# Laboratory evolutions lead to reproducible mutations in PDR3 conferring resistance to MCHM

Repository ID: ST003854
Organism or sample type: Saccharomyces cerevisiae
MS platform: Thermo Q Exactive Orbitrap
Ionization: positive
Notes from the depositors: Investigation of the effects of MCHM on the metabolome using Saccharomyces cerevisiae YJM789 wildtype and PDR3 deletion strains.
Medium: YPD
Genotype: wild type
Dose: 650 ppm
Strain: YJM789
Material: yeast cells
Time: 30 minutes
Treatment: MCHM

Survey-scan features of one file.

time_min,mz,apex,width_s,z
0.29,455.226,1.6e5,7,-
0.29,496.277,1.6e5,14,-
0.29,399.199,1.6e5,8,-
0.29,294.143,1.6e5,9,-
0.29,381.189,1.6e5,9,-
0.29,350.169,1.5e5,7,-
0.29,411.199,1.4e5,5,-
0.29,314.342,1.3e5,13,-
0.29,364.148,1.3e5,6,-
0.29,383.168,1.2e5,6,-
0.29,427.194,1.2e5,5,-
0.29,387.199,1.2e5,6,-
0.29,395.204,1.1e5,6,-
0.29,116.082,9.3e4,4,-
0.30,173.129,2.1e6,5,1
0.30,437.193,9.5e5,8,1
0.30,242.100,8.4e5,5,-
0.30,125.083,7.3e5,8,-
0.30,336.117,5.0e5,7,-
0.30,579.387,4.9e5,7,1
0.30,525.304,4.7e5,9,-
0.30,201.033,4.7e5,6,-
0.30,247.075,3.9e5,4,-
0.30,339.116,3.3e5,4,-
0.30,215.103,3.0e5,7,-
0.30,471.221,2.8e5,8,-
0.30,138.078,2.6e5,7,-
0.30,174.014,2.6e5,6,-
0.30,385.183,2.4e5,8,-
0.30,435.185,2.4e5,4,-
0.30,569.382,2.3e5,6,-
0.30,518.259,2.3e5,7,-
0.30,311.122,2.2e5,8,-
0.30,341.157,2.2e5,6,-
0.30,251.100,2.1e5,6,-
0.30,237.085,2.1e5,5,-
0.30,126.055,2.1e5,3,-
0.30,581.258,2.0e5,7,-
0.30,459.221,1.9e5,7,-
0.30,403.194,1.9e5,6,-
0.30,397.220,1.9e5,9,-
0.30,395.168,1.7e5,5,-
0.30,413.178,1.6e5,7,-
0.30,369.225,1.6e5,9,-
0.30,439.231,1.6e5,6,-
0.30,267.041,1.5e5,3,-
0.30,277.086,1.5e5,12,-
0.30,134.045,1.4e5,6,-
0.30,134.081,1.4e5,17,-
0.30,353.158,1.4e5,6,-
0.30,367.173,1.3e5,9,-
0.30,393.175,1.3e5,14,-
0.30,419.190,1.3e5,30,-
0.30,157.061,1.2e5,5,-
0.32,84.045,1.5e6,6,-
0.32,211.108,1.3e6,5,-
0.32,227.139,8.9e5,5,-
0.32,322.138,4.6e5,7,-
0.32,261.091,4.3e5,9,-
0.32,159.113,3.6e5,5,-
0.32,131.047,3.4e5,4,-
0.32,245.059,3.2e5,7,-
0.32,228.106,2.4e5,6,-
0.32,550.629,2.1e5,7,-
0.32,247.129,2.0e5,9,-
0.32,267.095,1.8e5,6,-
0.32,324.154,1.5e5,8,-
0.32,141.066,1.5e5,9,-
0.32,369.189,1.3e5,23,-
0.32,235.108,1.3e5,3,-
0.32,246.243,1.1e5,18,-
0.32,218.122,1.1e5,4,-
0.33,258.077,4.0e5,6,-
0.33,201.070,3.4e5,6,-
0.33,211.069,2.9e5,6,-
0.33,336.153,2.7e5,7,-
0.33,269.111,2.7e5,6,-
0.33,249.054,2.1e5,7,-
0.33,296.122,1.7e5,6,-
0.33,241.119,1.5e5,5,-
0.33,172.061,1.4e5,10,-
0.33,113.071,1.2e5,6,-
0.33,65.014,1.2e5,5,-
0.34,228.135,2.1e6,6,1
0.34,162.076,1.6e6,5,1
0.34,239.100,1.5e6,6,1
0.34,280.137,1.1e6,3,-
0.34,190.071,9.7e5,9,-
0.34,170.093,8.6e5,4,-
0.34,133.061,7.2e5,5,-
0.34,102.056,5.9e5,4,-
0.34,283.127,4.8e5,7,-
0.34,362.169,3.6e5,6,-
0.34,380.179,3.0e5,6,-
0.34,254.111,3.0e5,13,-
0.34,212.090,2.6e5,13,-
0.34,120.066,2.5e5,7,-
0.34,155.057,2.3e5,3,-
0.34,189.087,1.9e5,5,-
0.34,193.059,1.7e5,6,-
0.34,383.204,1.7e5,10,-
0.34,127.051,1.5e5,9,-
0.34,526.307,1.4e5,6,-
0.34,524.327,1.4e5,6,-
0.34,297.106,1.3e5,4,-
0.34,318.279,1.2e5,48,-
0.34,407.190,1.2e5,11,-
0.34,255.096,1.1e5,6,-
0.34,421.206,1.1e5,6,-
0.34,270.316,1.1e5,14,-
0.34,473.236,1.1e5,4,-
0.34,119.126,1.0e5,8,-
0.34,375.345,8.7e4,7,-
0.36,284.331,1.2e6,6,1
0.36,217.119,1.1e6,7,-
0.36,169.058,3.2e5,6,-
0.36,200.103,3.1e5,8,-
0.36,203.103,2.4e5,11,-
0.36,187.108,2.1e5,7,-
0.36,238.119,1.7e5,3,-
0.36,204.087,1.6e5,10,-
0.36,346.223,1.5e5,20,-
0.36,358.197,1.3e5,3,-
0.36,422.384,1.2e5,12,-
0.36,126.067,1.1e5,9,-
0.37,147.077,1.7e6,6,-
0.37,213.087,7.9e5,6,-
0.37,262.119,4.1e5,6,-
0.37,236.096,2.8e5,7,-
0.37,226.069,2.3e5,3,-
0.37,221.092,1.9e5,4,-
0.37,320.207,1.1e5,19,-
0.39,97.040,2.8e6,4,-
0.39,201.233,8.2e5,3,-
0.39,116.071,7.5e5,5,-
0.39,260.067,2.0e5,6,-
0.39,264.132,1.3e5,6,-
0.39,200.238,1.1e5,7,-
0.39,408.260,1.1e5,21,-
0.39,191.111,1.1e5,10,-
0.39,169.086,9.6e4,4,-
0.40,241.170,1.2e6,3,-
0.40,219.186,3.1e5,3,-
0.40,151.062,3.0e5,3,-
0.40,708.512,1.3e5,22,-
0.40,69.046,8.5e4,9,-
0.40,494.296,8.3e4,5,-
0.41,213.124,1.3e6,5,-
0.41,167.155,7.0e5,6,-
0.41,173.092,3.1e5,4,-
0.41,243.186,2.5e5,3,-
0.41,410.275,8.6e4,5,-
0.43,242.150,9.5e5,8,-
0.43,211.127,8.6e5,4,-
0.43,214.119,8.1e5,5,-
0.43,280.181,6.7e5,3,-
0.43,205.170,6.3e5,4,-
0.43,430.244,5.5e5,3,-
0.43,229.170,2.4e5,3,-
0.43,299.212,2.0e5,3,-
0.43,158.191,1.4e5,17,-
0.43,546.401,1.3e5,16,-
0.43,83.064,1.3e5,5,-
0.43,206.103,1.1e5,6,-
0.43,244.191,9.9e4,8,-
0.43,202.217,9.4e4,4,-
0.43,453.398,9.1e4,8,-
0.43,139.076,7.8e4,6,-
0.44,213.139,2.9e6,4,1
0.44,266.165,2.0e6,4,-
0.44,190.108,1.3e6,14,-
0.44,218.103,6.8e5,6,-
0.44,115.051,4.2e5,4,-
0.44,235.039,2.2e5,13,-
0.44,102.125,1.8e5,23,-
0.44,548.379,1.4e5,19,-
0.44,602.463,1.4e5,14,-
0.44,242.114,1.4e5,4,-
0.44,156.077,1.3e5,3,-
0.44,207.159,1.2e5,21,-
0.44,138.055,1.1e5,7,-
0.44,244.206,1.1e5,4,-
0.44,192.175,1.1e5,3,-
0.44,434.275,1.0e5,12,-
0.44,198.186,1.0e5,10,-
0.44,466.301,9.4e4,6,-
0.44,262.180,9.2e4,6,-
0.44,97.077,9.1e4,14,-
0.44,203.155,8.9e4,4,-
0.44,462.306,7.9e4,6,-
0.45,199.123,2.0e6,3,1
0.45,177.139,1.8e6,4,1
0.45,252.150,7.4e5,4,-
0.45,197.111,6.0e5,3,-
0.45,271.181,5.6e5,3,-
0.45,215.155,3.7e5,4,-
0.45,232.129,3.3e5,13,-
0.45,105.066,3.0e5,3,-
0.45,119.046,2.8e5,4,-
0.45,144.081,2.6e5,5,-
0.45,150.128,2.0e5,10,-
0.45,237.196,1.7e5,3,-
0.45,294.106,1.5e5,12,-
0.45,358.368,1.4e5,17,-
0.45,182.191,1.3e5,43,-
0.45,240.085,1.1e5,3,-
0.45,189.124,1.1e5,10,-
0.45,245.052,1.1e5,4,-
0.45,275.278,9.5e4,6,-
0.45,556.442,9.0e4,11,-
0.45,570.458,8.4e4,9,-
0.45,374.254,8.3e4,16,-
0.47,195.077,1.8e6,4,1
0.47,171.077,1.4e6,4,-
0.47,330.337,5.2e5,6,-
0.47,356.353,5.2e5,4,-
0.47,201.139,4.0e5,5,-
0.47,194.154,3.7e5,4,-
0.47,273.160,2.7e5,4,-
0.47,336.167,1.9e5,6,-
0.47,100.040,1.6e5,44,-
0.47,229.142,1.3e5,5,-
0.47,234.085,1.3e5,9,-
0.47,83.064,1.2e5,4,-
0.47,240.096,1.2e5,6,-
0.47,418.244,1.2e5,18,-
0.47,296.243,9.3e4,22,-
0.47,306.264,9.1e4,8,-
0.48,201.087,1.8e6,6,1
0.48,185.108,1.0e6,4,-
0.48,226.119,5.8e5,5,-
0.48,302.306,2.7e5,22,-
0.48,152.120,1.7e5,4,-
0.48,175.123,1.6e5,6,-
0.48,282.106,1.5e5,6,-
0.48,189.139,1.2e5,5,-
0.48,196.127,8.7e4,14,-
0.48,680.480,8.5e4,14,-
0.49,223.181,5.8e5,4,-
0.49,153.139,5.5e5,4,-
0.49,180.139,5.2e5,4,-
0.49,259.181,3.2e5,5,-
0.49,228.233,1.9e5,7,-
0.49,148.112,1.5e5,3,-
0.51,184.064,2.6e6,4,-
0.51,265.191,1.2e6,4,1
0.51,187.123,1.1e6,5,-
0.51,206.046,1.0e6,4,-
0.51,209.165,7.8e5,5,-
0.51,122.097,5.4e5,9,-
0.51,144.139,4.5e5,6,-
0.51,368.292,3.8e5,21,-
0.51,326.172,3.2e5,15,-
0.51,121.065,3.0e5,6,-
0.51,219.098,2.8e5,8,-
0.51,241.080,2.1e5,8,-
0.51,269.165,2.0e5,3,-
0.51,218.113,1.8e5,7,-
0.51,116.144,1.7e5,5,-
0.51,102.132,1.3e5,3,-
0.51,289.163,7.7e4,9,-
0.52,245.096,2.1e6,6,1
0.52,251.176,1.3e6,4,1
0.52,267.078,1.2e6,6,-
0.52,276.134,4.6e5,7,-
0.52,181.097,3.2e5,6,-
0.52,290.153,2.7e5,5,-
0.52,247.112,2.1e5,6,-
0.52,214.123,2.1e5,3,-
0.52,301.130,2.0e5,6,-
0.52,157.170,1.6e5,4,-
0.52,134.097,1.5e5,3,-
0.52,299.176,1.5e5,5,-
0.52,255.149,1.3e5,3,-
0.52,406.244,1.1e5,19,-
0.52,498.327,1.1e5,38,-
0.52,384.296,9.9e4,26,-
0.52,283.052,9.8e4,3,-
0.52,306.076,9.3e4,7,-
0.52,444.309,8.6e4,11,-
0.53,173.108,1.2e6,4,-
0.53,139.123,1.2e6,4,-
0.53,138.115,4.8e5,4,-
0.53,181.080,3.8e5,3,-
0.53,245.165,3.5e5,4,-
0.53,173.070,3.3e5,7,-
0.53,158.045,3.2e5,6,-
0.53,166.123,3.0e5,5,-
0.53,138.105,2.8e5,4,-
0.53,141.066,2.5e5,5,-
0.53,217.065,1.7e5,3,-
0.53,285.160,1.6e5,6,-
0.53,178.993,1.3e5,9,-
0.53,157.076,1.2e5,7,-
0.53,158.097,1.1e5,17,-
0.53,362.217,1.0e5,20,-
0.53,97.065,9.1e4,10,-
0.53,221.165,8.6e4,6,-
0.55,178.134,2.8e6,3,1
0.55,195.150,9.8e5,11,1
0.55,175.072,8.8e5,6,-
0.55,237.160,7.6e5,6,-
0.55,221.092,4.3e5,10,-
0.55,249.085,3.2e5,8,-
0.55,219.036,1.8e5,5,-
0.55,114.128,1.3e5,12,-
0.55,80.994,1.3e5,10,-
0.55,334.295,9.3e4,18,-
0.55,383.277,8.1e4,12,-
0.56,86.097,2.6e6,5,1
0.56,189.087,1.3e6,6,-
0.56,293.113,1.1e6,12,1
0.56,140.053,1.1e6,4,-
0.56,211.069,9.8e5,6,-
0.56,272.186,7.0e5,4,-
0.56,173.071,3.7e5,10,-
0.56,200.107,3.5e5,4,-
0.56,161.108,2.2e5,10,-
0.56,136.112,1.9e5,12,-
0.56,208.170,1.8e5,3,-
0.56,172.061,1.8e5,4,-
0.56,120.081,1.3e5,4,-
0.56,197.054,1.1e5,3,-
0.56,311.147,8.3e4,6,-
0.56,155.129,8.0e4,5,-
0.57,215.118,1.2e6,4,1
0.57,211.123,6.1e5,4,-
0.57,231.150,4.7e5,5,-
0.57,108.081,3.3e5,6,-
0.57,124.100,3.3e5,4,-
0.57,152.107,3.0e5,8,-
0.57,291.182,2.0e5,3,-
0.57,207.150,1.9e5,9,-
0.57,249.160,1.8e5,7,-
0.57,246.170,1.7e5,4,-
0.57,158.060,1.5e5,14,-
0.57,287.176,1.3e5,6,-
0.57,390.248,1.2e5,23,-
0.57,295.152,1.2e5,19,-
0.57,284.171,1.0e5,25,-
0.57,262.086,1.0e5,6,-
0.59,125.108,1.2e6,4,-
0.59,243.098,7.7e5,6,-
0.59,159.092,7.5e5,4,-
0.59,144.066,2.1e5,8,-
0.59,247.144,1.7e5,7,-
0.59,156.139,1.5e5,12,-
0.59,155.154,1.3e5,44,-
0.59,117.066,1.1e5,7,-
0.59,320.288,1.0e5,21,-
0.59,438.343,1.0e5,24,-
0.59,453.398,1.0e5,16,-
0.59,225.087,9.6e4,3,-
0.59,141.102,9.0e4,6,-
0.60,232.155,2.6e6,4,1
0.60,223.144,2.3e6,5,1
0.60,208.064,1.0e6,6,1
0.60,230.046,7.5e5,6,-
0.60,314.129,3.7e5,11,1
0.60,169.134,3.3e5,4,-
0.60,205.065,2.3e5,6,-
0.60,164.107,2.0e5,6,-
0.60,269.074,1.6e5,13,-
0.60,194.049,1.4e5,5,-
0.60,272.124,1.3e5,15,-
0.60,143.118,1.3e5,6,-
0.60,330.124,1.2e5,7,-
0.60,155.107,9.8e4,22,-
0.60,219.150,9.2e4,3,-
0.60,134.081,7.4e4,5,-
0.61,109.077,2.6e6,4,1
0.61,316.212,2.3e6,5,1
0.61,300.156,1.1e6,11,1
0.61,217.134,7.7e5,5,-
0.61,147.092,7.4e5,5,-
0.61,248.222,6.9e5,4,-
0.61,201.103,5.2e5,4,-
0.61,141.139,4.5e5,6,-
0.61,146.154,3.7e5,5,-
0.61,322.138,3.6e5,10,-
0.61,198.095,2.4e5,3,-
0.61,257.113,2.2e5,7,-
0.61,322.213,1.7e5,3,-
0.61,373.136,1.6e5,3,-
0.61,219.044,1.6e5,6,-
0.61,518.259,1.6e5,11,-
0.61,132.035,1.1e5,14,-
0.61,174.055,1.1e5,11,-
0.61,106.951,9.4e4,8,-
0.63,181.134,1.9e6,10,1
0.63,201.087,1.3e6,5,-
0.63,121.076,8.7e5,4,-
0.63,145.076,4.4e5,4,-
0.63,233.129,3.9e5,6,-
0.63,253.191,3.5e5,7,-
0.63,231.036,3.2e5,6,-
0.63,417.100,3.0e5,4,-
0.63,188.165,2.5e5,8,-
0.63,312.113,2.1e5,11,-
0.63,245.077,1.8e5,6,-
